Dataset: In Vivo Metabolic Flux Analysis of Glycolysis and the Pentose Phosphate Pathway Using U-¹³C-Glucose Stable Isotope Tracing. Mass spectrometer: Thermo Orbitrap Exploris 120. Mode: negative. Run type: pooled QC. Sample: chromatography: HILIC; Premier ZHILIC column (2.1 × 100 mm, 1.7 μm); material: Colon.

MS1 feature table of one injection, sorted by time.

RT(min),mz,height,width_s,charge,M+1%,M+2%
3.01,429.1362,2.2e5,8,-,-,-
3.01,290.9450,2.0e5,15,-,-,-
3.01,254.0154,2.0e5,29,1,10,-
3.02,173.0091,5.1e5,9,-,-,-
3.02,196.0591,4.2e5,4,1,9,-
3.02,217.0830,2.2e5,2,1,8,-
3.03,165.0339,3.1e5,1,-,-,-
3.03,134.8947,6.2e5,1,-,-,-
3.03,180.0665,2.6e5,1,-,-,-
3.03,119.9470,2.2e5,3,-,-,-
3.06,74.0247,2.5e5,1,-,-,-
3.07,158.9391,3.4e5,5,-,-,-
3.08,163.0401,3.9e5,3,1,13,-
3.08,383.1224,3.8e5,2,1,19,-
3.08,238.0253,3.7e5,3,1,14,33
3.08,421.0783,3.3e5,2,1,21,8
3.08,399.0964,3.2e5,2,1,24,9
3.08,116.0353,2.7e5,3,-,-,-
3.08,265.0442,6.0e5,3,1,11,-
3.08,202.0485,5.4e5,4,1,10,-
3.08,262.0697,5.0e5,4,1,12,-
3.08,218.0225,4.0e5,4,1,12,7
3.08,300.0256,2.2e5,4,1,14,9
3.08,74.0248,3.6e5,2,-,-,-
3.08,119.9470,2.7e5,3,-,-,-
3.08,284.0517,2.6e5,5,1,12,-
3.09,99.0088,3.1e5,6,-,-,-
3.13,154.9474,3.1e5,8,-,-,-
3.14,141.0170,1.4e6,23,1,5,-
3.14,146.9660,1.1e6,15,-,-,-
3.15,103.0401,2.9e5,4,1,7,-
3.15,119.9470,3.4e5,4,-,-,-
3.16,143.9915,2.6e5,5,-,-,-
3.16,360.0714,8.7e5,3,1,12,-
3.16,134.8949,5.5e5,2,-,-,-
3.18,116.9725,2.8e5,6,-,-,-
3.18,181.0718,5.7e5,10,1,10,-
3.19,173.0091,6.8e5,2,-,-,-
3.19,119.9470,6.4e5,3,-,-,-
3.19,144.8664,6.4e5,1,-,-,-
3.19,121.9441,2.1e5,4,-,-,-
3.20,146.8635,5.1e5,2,-,-,-
3.20,190.8593,4.5e5,2,-,-,-
3.20,191.0197,4.4e5,1,-,-,-
3.20,219.8454,4.2e5,1,-,-,-
3.20,192.8563,3.4e5,2,-,-,-
3.20,257.8192,3.4e5,1,-,-,-
3.20,255.8221,3.3e5,1,-,-,-
3.20,155.8657,2.8e5,2,-,-,-
3.20,221.8425,2.4e5,1,-,-,-
3.20,189.8614,1.2e6,1,-,-,-
3.20,153.8686,1.2e6,1,-,-,-
3.20,94.9251,1.0e6,1,-,-,-
3.20,177.9032,5.1e5,1,-,-,-
3.20,216.8804,2.9e5,1,-,-,-
3.21,197.8079,2.0e6,3,-,-,-
3.21,168.8320,1.5e6,1,-,-,-
3.21,94.9250,1.4e6,2,-,-,-
3.21,195.8108,1.4e6,3,-,-,-
3.21,129.0193,1.0e6,1,-,-,-
3.21,199.8050,9.2e5,4,-,-,-
3.21,168.8362,7.7e5,2,-,-,-
3.21,172.8301,6.4e5,2,-,-,-
3.21,111.0088,5.5e5,1,-,-,-
3.21,145.8656,4.1e5,2,-,-,-
3.21,209.9491,3.4e5,2,-,-,-
3.21,191.8565,2.3e5,2,-,-,-
3.21,172.8425,2.2e5,1,-,-,-
3.21,217.0484,1.7e6,4,1,8,29
3.21,170.8333,1.4e6,3,-,-,-
3.21,132.9002,9.6e5,5,-,-,-
3.21,191.8586,7.1e5,2,-,-,-
3.21,143.8686,6.2e5,2,-,-,-
3.21,137.8919,6.0e5,7,-,-,-
3.21,208.9859,5.2e5,4,-,-,-
3.21,112.9881,5.2e5,3,-,-,-
3.21,182.9301,4.4e5,2,-,-,-
3.21,284.7749,4.2e5,2,-,-,-
3.21,293.1757,4.0e5,2,1,19,-
3.21,258.1096,3.2e5,2,-,-,-
3.21,174.8292,3.2e5,3,-,-,-
3.21,193.8537,3.0e5,2,-,-,-
3.21,216.0362,2.9e5,3,-,-,-
3.21,208.8452,2.5e5,2,-,-,-
3.21,172.8321,2.4e5,2,-,-,-
3.21,201.8020,2.1e5,2,-,-,-
3.21,145.8640,2.1e5,2,-,-,-
3.21,236.1054,2.0e5,1,-,-,-
3.21,171.8887,2.0e5,2,-,-,-
3.22,153.8686,1.2e6,3,1,8,60
3.22,217.0298,1.1e6,3,-,-,-
3.22,172.8302,6.4e5,2,-,-,-
3.22,210.8423,3.9e5,2,-,-,-
3.22,245.0433,3.3e5,2,-,-,-
3.22,402.1172,3.2e5,2,-,-,-
3.22,150.8867,3.1e5,3,-,-,-
3.22,286.7720,2.9e5,2,-,-,-
3.22,262.7840,2.2e5,2,-,-,-
3.22,247.0936,2.0e5,2,-,-,-
3.22,116.9286,1.4e6,3,-,-,-
3.22,350.1092,1.1e6,2,1,15,-
3.22,169.8315,9.6e5,3,-,-,-
3.22,180.8595,7.9e5,1,-,-,-
3.22,198.8091,5.7e5,2,-,-,-
3.22,268.8010,4.9e5,2,-,-,-
3.22,87.0087,4.6e5,3,-,-,-
3.22,270.7980,3.8e5,2,-,-,-
3.22,219.8454,3.7e5,2,-,-,-
3.22,119.0350,3.5e5,5,-,-,-
3.22,272.8832,3.2e5,1,-,-,-
3.22,266.8039,3.0e5,2,-,-,-
3.22,294.9935,2.8e5,2,-,-,-
3.22,152.8837,2.7e5,2,-,-,-
3.22,209.0667,2.1e5,2,-,-,-
3.22,157.9082,2.1e5,3,-,-,-
3.22,200.8062,9.1e5,2,-,-,-
3.22,111.0088,6.4e5,3,-,-,-
3.22,178.8588,6.4e5,10,-,-,-
3.22,455.0848,6.3e5,2,1,18,-
3.22,208.9346,6.0e5,3,-,-,-
3.22,195.9058,5.8e5,2,-,-,-
3.22,300.0395,5.3e5,4,-,-,-
3.22,177.8600,5.3e5,10,-,-,-
3.22,257.8192,3.8e5,2,-,-,-
3.22,155.9111,3.3e5,2,-,-,-
3.22,236.7994,3.1e5,2,-,-,-
3.22,182.8566,2.9e5,10,-,-,-
3.22,221.8425,2.9e5,3,-,-,-
3.22,234.8024,2.7e5,2,-,-,-
3.22,210.9316,2.7e5,3,-,-,-
3.22,234.7986,2.5e5,2,-,-,-
3.22,354.8760,2.5e5,2,-,-,-
3.22,131.9989,2.5e5,1,-,-,-
3.22,254.0341,2.2e5,2,-,-,-
3.22,234.9215,2.1e5,3,-,-,-
3.22,352.8751,2.0e5,2,-,-,-
3.22,504.2634,2.0e5,3,-,-,-
3.22,282.7779,2.0e5,3,-,-,-
3.22,176.8953,2.0e5,2,-,-,-
3.23,202.0788,1.3e6,5,-,-,-
3.23,160.8421,1.2e6,2,-,-,-
3.23,142.9986,1.1e6,11,-,-,-
3.23,199.0724,5.5e5,3,-,-,-
3.23,96.9221,4.4e5,6,-,-,-
3.23,202.8033,3.6e5,3,-,-,-
3.23,289.0697,3.0e5,2,-,-,-
3.23,361.0071,2.5e5,2,-,-,-
3.23,286.9120,2.2e5,3,-,-,-
3.23,359.1248,8.2e5,5,-,-,-
3.23,203.0866,7.6e5,4,-,-,-
3.23,96.9696,7.2e5,5,-,-,-
3.23,108.9020,4.0e5,11,-,-,-
3.23,148.8638,3.3e5,10,-,-,-
3.23,270.0654,3.1e5,3,-,-,-
3.24,283.0299,4.9e5,2,-,-,-
3.24,182.8616,4.1e5,10,-,-,-
3.24,285.0455,4.1e5,3,-,-,-
3.24,404.1328,3.3e5,3,-,-,-
3.24,345.1779,3.2e5,2,1,22,-
3.24,319.0067,2.3e5,3,-,-,-
3.24,179.8571,2.0e5,10,-,-,-
3.24,78.9590,5.2e5,7,-,-,-
3.25,158.9391,9.4e5,9,-,-,-
3.25,128.8922,3.1e5,9,-,-,-
3.25,278.9284,2.8e5,8,-,-,-
3.26,130.8892,2.8e5,9,-,-,-
3.26,168.9141,2.0e5,6,-,-,-
3.26,314.9053,4.0e5,8,1,17,-
3.27,198.9543,1.3e6,2,-,-,-
3.27,197.9579,3.5e5,4,-,-,-
3.28,142.9729,3.5e5,7,-,-,-
3.28,176.8593,2.9e5,9,-,-,-
3.28,162.8394,1.0e6,4,-,-,-
3.28,99.9258,4.0e5,7,-,-,-
3.28,216.9649,2.1e5,8,-,-,-
3.29,361.0906,3.5e5,7,-,-,-
3.30,94.9251,1.7e6,1,-,-,-
3.30,193.9791,2.3e5,7,-,-,-
3.30,116.0353,2.3e5,1,-,-,-
3.30,198.9543,1.2e6,4,-,-,-
3.30,218.1034,2.5e5,8,-,-,-
3.31,140.9759,3.3e5,8,-,-,-
3.31,838.0059,3.0e5,7,-,-,-
3.31,162.8394,8.1e5,1,1,17,9
3.31,695.3321,2.0e5,4,-,-,-
3.31,116.9286,8.8e5,1,-,-,-
3.31,87.9726,2.0e5,7,-,-,-
3.32,96.9696,5.8e5,1,-,-,-
3.32,137.8918,4.4e5,1,-,-,-
3.32,396.1234,2.4e5,4,1,24,-
3.32,72.9431,2.1e5,8,-,-,-
3.32,132.8679,1.9e5,7,-,-,-
3.33,116.0353,7.4e5,4,-,-,-
3.33,338.9887,4.6e5,8,-,-,-
3.33,146.0459,1.7e6,3,1,8,-
3.33,162.8394,8.1e5,2,-,-,-
3.33,74.0247,5.6e5,4,-,-,-
3.33,195.9761,3.0e5,7,-,-,-
3.33,70.9461,2.9e5,9,-,-,-
3.34,258.9210,1.2e6,8,-,-,-
